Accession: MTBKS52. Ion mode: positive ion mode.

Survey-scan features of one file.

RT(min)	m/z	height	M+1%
0.57	141.959	1.5e2	-
0.65	158.963	8.9e1	-
0.68	146.166	8.7e1	-
0.70	109.999	7.8e2	-
0.70	299.900	1.2e2	-
0.71	213.914	3.3e2	-
0.71	111.010	2.8e2	-
0.71	413.879	1.9e2	-
0.71	114.988	1.8e2	-
0.71	640.882	1.7e2	-
0.71	214.915	1.6e2	-
0.71	224.992	1.5e2	-
0.71	255.941	1.5e2	-
0.71	382.928	1.5e2	-
0.71	669.835	1.5e2	-
0.71	128.020	1.5e2	-
0.71	225.988	1.5e2	24
0.71	415.879	1.3e2	-
0.71	268.950	1.2e2	-
0.71	414.883	1.1e2	-
0.71	642.869	1.1e2	-
0.71	444.835	1.1e2	-
0.71	201.974	1.1e2	-
0.71	202.971	1.0e2	-
0.71	383.930	8.8e1	-
0.72	223.987	4.3e2	-
0.72	182.960	3.8e2	-
0.72	140.961	3.6e2	-
0.72	112.007	3.0e2	-
0.72	254.942	3.0e2	-
0.72	200.972	2.9e2	-
0.72	671.834	1.6e2	-
0.72	184.961	1.5e2	-
0.72	639.876	1.5e2	-
0.72	670.830	1.4e2	-
0.72	112.969	1.4e2	-
0.72	638.881	1.4e2	-
0.72	183.963	1.4e2	-
0.72	641.867	1.2e2	-
0.72	151.037	1.1e2	-
0.77	358.835	7.5e1	-
0.78	458.767	7.0e2	-
0.78	544.725	4.5e2	-
0.78	274.872	2.5e2	-
0.78	442.797	2.4e2	-
0.78	444.790	9.2e1	-
0.78	610.720	9.0e1	-
0.79	542.729	8.8e2	-
0.79	460.769	3.5e2	-
0.79	716.612	3.4e2	-
0.79	464.728	2.7e2	-
0.79	294.848	1.1e2	-
0.79	290.843	2.3e3	-
0.79	206.878	1.5e3	-
0.79	122.921	9.8e2	-
0.79	292.846	7.8e2	-
0.79	208.884	5.1e2	-
0.79	632.651	3.6e2	-
0.79	634.646	2.4e2	-
0.79	124.924	1.9e2	-
0.79	638.622	1.4e2	-
0.79	190.911	8.9e1	-
0.80	214.847	1.5e2	-
0.80	706.595	1.4e2	-
0.82	222.987	5.9e2	-
0.82	112.896	5.9e2	-
0.82	204.871	2.5e2	-
0.83	175.119	3.1e2	-
0.83	296.065	9.8e1	-
0.84	185.032	6.5e2	-
0.84	134.047	9.1e1	-
0.85	174.894	1.9e2	-
0.85	348.779	1.1e2	-
0.85	147.075	3.6e2	-
0.85	258.112	1.7e2	-
0.85	186.019	1.4e2	-
0.86	148.055	5.7e2	-
0.86	104.069	1.7e2	-
0.86	102.054	1.3e2	-
0.88	219.026	2.1e2	-
0.90	455.116	3.2e2	-
0.90	249.033	8.3e1	-
0.91	293.061	6.5e2	-
0.92	193.068	1.1e2	-
0.92	161.093	8.8e1	-
0.93	705.181	4.2e2	33
0.93	490.179	3.1e2	-
0.93	116.070	2.5e2	-
0.93	343.126	2.3e2	-
0.93	289.089	1.5e2	-
0.93	707.209	1.3e2	-
0.93	685.238	9.7e1	-
0.93	652.225	8.2e1	-
0.93	261.037	7.7e1	-
0.94	543.128	1.6e3	23
0.94	335.063	4.5e2	-
0.94	127.037	4.2e2	-
0.94	145.048	2.9e2	-
0.94	276.118	2.4e2	-
0.94	163.060	1.4e2	-
0.94	123.054	1.4e2	-
0.94	523.189	9.2e1	-
0.95	348.068	8.4e2	18
0.95	326.116	9.6e1	-
0.95	109.030	7.6e1	-
0.96	382.078	1.0e3	-
0.96	383.078	8.3e2	14
0.96	1065.313	2.1e2	42
0.96	712.196	9.5e1	-
0.96	381.634	8.9e1	-
0.96	381.057	3.5e3	-
0.96	365.103	4.9e2	-
0.96	723.194	4.9e2	-
0.96	263.014	4.5e2	12
0.96	476.164	1.4e2	-
0.96	381.548	1.4e2	-
0.96	738.150	1.3e2	64
0.96	503.210	1.1e2	24
0.96	643.167	8.2e1	-
0.98	460.202	2.8e2	21
0.98	118.086	2.1e2	-
0.98	797.128	1.5e2	31
0.99	859.117	1.3e2	-
1.00	517.004	1.4e2	-
1.00	277.030	1.1e2	-
1.00	455.010	7.9e1	-
1.11	277.028	8.9e1	-
1.16	242.991	1.2e2	-
1.31	118.085	2.3e2	-
1.32	349.073	2.5e2	-
1.32	277.031	1.7e2	-
1.32	484.118	1.7e2	-
1.32	146.093	1.3e2	-
1.32	219.096	1.1e2	-
1.32	161.090	1.0e2	-
1.32	217.131	8.1e1	-
1.33	364.064	1.2e2	-
1.41	133.030	1.4e2	-
1.42	150.057	2.1e2	-
1.42	133.033	1.3e2	-
1.49	242.988	1.2e2	-
1.50	169.011	1.3e2	-
1.51	242.990	1.4e2	-
1.55	393.983	1.1e2	-
1.55	437.976	1.1e2	-
1.56	129.018	1.3e2	-
1.56	139.002	1.0e2	-
1.78	165.050	5.4e2	-
1.78	123.041	5.3e2	-
1.78	166.059	7.9e1	-
1.79	322.082	5.6e2	32
1.79	130.050	1.5e2	9
1.79	323.082	1.1e2	28
1.79	514.128	1.1e2	-
1.79	696.073	7.4e1	-
1.82	332.132	2.0e2	-
1.83	113.034	9.9e1	-
1.87	613.154	6.6e2	30
1.87	182.075	6.5e2	-
1.87	147.045	1.0e2	-
1.87	666.064	9.7e1	-
1.87	538.126	7.3e1	-
1.88	613.160	7.6e2	26
1.88	307.075	7.3e2	29
1.88	136.074	2.4e2	-
1.88	484.117	2.3e2	22
1.88	308.084	1.8e2	-
1.88	355.072	1.6e2	-
1.88	183.083	1.0e2	-
1.89	101.022	2.1e2	5
1.89	407.999	1.7e2	-
1.89	289.972	1.3e2	-
1.89	346.051	1.0e2	-
1.92	170.043	1.4e2	-
1.95	348.069	3.8e2	-
1.96	132.099	3.8e2	-
1.98	269.108	3.4e2	-
1.99	136.062	3.0e2	-
1.99	158.960	7.7e1	-
2.01	158.963	7.3e1	-
2.05	152.057	1.1e2	-
2.16	229.153	1.4e2	-
2.46	247.130	8.1e1	-
2.55	166.079	6.9e2	-
2.55	121.085	7.8e1	-
2.55	167.091	1.3e2	-
2.56	434.161	8.1e1	-
2.58	137.059	9.0e1	-
2.64	384.114	1.3e2	27
2.65	369.997	9.0e1	-
2.67	281.149	1.2e2	-
2.71	220.116	4.4e2	-
2.71	404.151	1.4e2	-
2.71	308.090	1.1e2	-
2.72	219.134	1.3e2	-
2.78	219.050	1.9e2	-
2.83	158.961	1.1e2	-
2.85	219.050	1.9e2	-
2.85	259.043	9.2e1	-
2.85	233.151	8.0e1	-
2.93	474.171	5.3e2	29
2.93	319.137	1.1e2	-
3.06	501.122	1.8e2	-
3.14	448.192	5.5e2	26
3.20	188.067	4.7e2	-
3.20	205.096	2.2e2	-
3.26	561.240	2.6e2	-
3.36	730.151	8.0e1	-
3.47	787.234	8.1e1	-
3.51	611.159	9.5e1	-
3.56	347.128	1.1e2	-
3.60	581.141	4.4e3	32
3.60	563.138	9.6e1	-
3.61	580.143	8.3e1	-
3.63	436.174	1.1e2	-
3.64	438.187	9.6e1	-
3.66	449.108	8.0e1	-
3.68	467.116	7.7e1	-
3.78	595.163	2.5e2	-
3.80	582.150	1.3e3	27
3.80	613.145	9.4e1	-
3.81	580.139	1.1e2	-
3.81	579.133	7.5e1	-
3.84	406.164	2.0e2	21
3.86	408.176	1.4e2	30
3.86	563.139	1.0e2	-
3.86	581.141	4.1e3	-
3.86	245.184	9.4e1	-
3.86	1161.288	8.0e1	-
3.86	634.062	7.7e1	-
3.89	565.144	4.3e3	-
3.89	566.155	1.4e3	25
3.89	547.141	1.3e2	-
3.89	587.133	7.6e1	31
3.91	723.089	9.5e1	-
3.92	612.162	3.3e3	23
3.92	449.107	2.9e2	-
3.92	665.073	1.6e2	-
3.92	1221.313	1.6e2	-
3.92	1274.225	1.2e2	101
3.93	610.150	2.5e2	-
3.93	664.070	2.2e2	-
3.93	643.146	1.7e2	33
3.93	665.080	1.5e2	-
3.93	609.145	1.2e2	-
3.94	633.137	9.1e1	-
3.95	515.138	1.2e2	-
4.00	595.162	3.7e2	29
4.02	337.055	1.9e2	-
4.04	245.184	1.2e2	-
4.07	565.148	3.3e3	30
4.08	727.209	9.5e1	-
4.08	340.071	7.5e2	-
4.08	730.045	2.8e2	59
4.08	341.081	1.7e2	-
4.08	677.134	9.5e1	-
4.09	437.990	1.7e2	21
4.09	434.021	1.1e2	-
4.09	787.227	1.0e2	38
4.11	450.110	5.6e2	27
4.12	449.098	2.3e3	-
4.13	448.102	1.0e2	-
4.15	618.065	7.8e1	-
4.16	565.141	4.9e3	-
4.16	566.155	1.7e3	26
4.16	547.139	1.9e2	-
4.16	587.142	1.0e2	-
4.18	303.142	9.2e1	-
4.25	236.179	4.6e2	-
4.28	649.081	2.0e2	39
4.28	617.143	1.5e2	29
4.29	596.167	4.1e3	25
4.29	433.111	5.5e2	23
4.29	648.074	2.7e2	-
4.29	1242.237	2.0e2	85
4.34	480.220	7.7e2	28
4.39	757.194	3.4e3	34
4.39	565.152	2.5e2	30
4.39	179.069	9.4e1	-
4.41	787.206	4.1e3	34
4.41	482.237	4.1e2	29
4.41	679.096	1.6e2	35
4.41	647.155	1.3e2	-
4.42	626.178	4.0e3	23
4.42	463.120	2.8e2	26
4.42	1302.260	1.2e2	-
4.43	678.086	1.9e2	-
4.43	681.106	7.6e1	-
4.46	480.220	6.7e2	25
4.50	482.238	3.5e2	21
4.52	653.133	1.5e2	28
4.52	715.135	1.1e2	-
4.53	683.142	8.6e2	31
4.56	433.110	6.3e2	25
4.63	347.167	1.9e2	-
4.64	339.070	3.7e2	-
4.64	340.080	8.1e1	-
4.65	503.189	5.7e2	26
4.65	538.225	1.6e2	27
4.65	341.134	1.5e2	-
4.65	323.128	1.3e2	-
4.65	669.171	8.4e1	-
4.66	757.194	2.0e2	-
4.66	311.129	1.8e2	-
4.66	520.192	1.2e2	-
4.66	593.149	8.7e1	-
4.66	358.139	8.3e1	-
4.68	147.043	2.5e2	-
4.72	463.120	5.6e2	-
4.72	464.132	1.3e2	-
4.74	449.106	2.1e2	27
4.74	339.070	1.6e2	-
4.77	321.057	1.6e2	-
4.84	801.206	1.0e4	-
4.84	802.222	3.3e3	27
4.84	147.043	1.2e2	-
4.84	855.135	8.6e1	-
4.84	854.137	7.8e1	-
4.85	177.052	1.3e2	-
4.86	741.199	3.4e3	35
4.87	331.079	7.2e2	18
4.87	493.131	7.1e2	25
4.88	771.190	1.1e4	-
4.88	772.213	4.1e3	25
4.88	825.130	1.3e2	-
4.89	793.190	1.4e2	-
4.91	655.184	4.0e2	29
4.91	509.123	7.4e1	-
4.95	515.151	1.8e2	-
4.96	567.171	7.9e1	-
4.99	347.078	1.1e2	-
5.03	639.186	1.2e3	34
5.09	577.154	3.5e2	32
5.09	347.077	1.1e2	-
5.09	509.137	7.2e1	-
5.12	625.176	2.2e2	-
5.12	741.198	4.1e2	33
5.12	317.028	1.7e2	-
5.15	801.221	1.9e2	32
5.17	771.209	4.9e2	42
5.23	353.085	3.8e2	23
5.26	859.190	3.5e2	48
5.29	493.118	4.0e3	-
5.29	494.129	1.5e3	-
5.29	985.257	9.8e2	51
5.29	495.140	3.4e2	-
5.29	1038.169	1.3e2	75
5.29	331.083	1.1e2	19
5.29	588.080	8.3e1	-
5.29	496.129	8.1e1	-
5.30	492.123	1.1e2	-
5.33	463.121	2.4e2	20
5.33	214.180	2.3e2	-
5.35	191.143	1.1e2	-
5.35	393.189	9.6e1	-
5.35	133.101	8.7e1	-
5.44	130.967	7.8e1	-
5.50	831.227	5.3e2	43
5.51	493.131	5.7e2	27
5.53	689.204	9.6e2	35
5.53	719.216	5.4e2	34
5.53	515.153	2.0e2	-
5.53	754.255	1.1e2	-
5.53	759.206	7.7e1	-
5.56	158.961	1.6e2	-
5.63	659.194	1.3e2	-
5.64	719.213	1.5e2	50
5.65	599.305	8.5e1	-
5.67	801.218	3.4e2	41
5.69	567.169	9.5e1	-
5.72	689.203	1.1e3	37
5.72	579.131	5.0e2	-
5.74	771.215	7.7e1	-
5.79	411.039	2.4e2	21
5.83	557.159	2.2e2	-
5.89	775.212	1.4e2	-
6.05	700.196	9.3e1	32
6.05	775.205	1.4e2	49
6.13	689.208	9.8e1	45
6.30	430.125	9.0e1	-
6.39	761.227	1.2e3	36
6.39	557.162	6.1e2	-
6.39	796.266	3.2e2	38
6.39	801.218	2.9e2	-
6.39	810.282	7.3e1	40
6.40	873.176	1.4e2	49
6.79	130.967	9.3e1	-
6.85	113.965	8.6e1	-
7.07	331.080	3.5e2	-
7.10	527.155	1.6e2	-
7.14	293.213	2.1e2	-
7.14	195.139	1.1e2	-
7.15	275.200	3.4e2	-
7.15	364.135	1.6e2	-
7.15	351.217	2.4e2	27
7.15	293.210	2.3e2	-
7.15	710.371	7.5e1	67
7.26	158.961	1.8e2	-
7.28	527.155	9.5e1	-
7.56	307.085	8.9e1	-
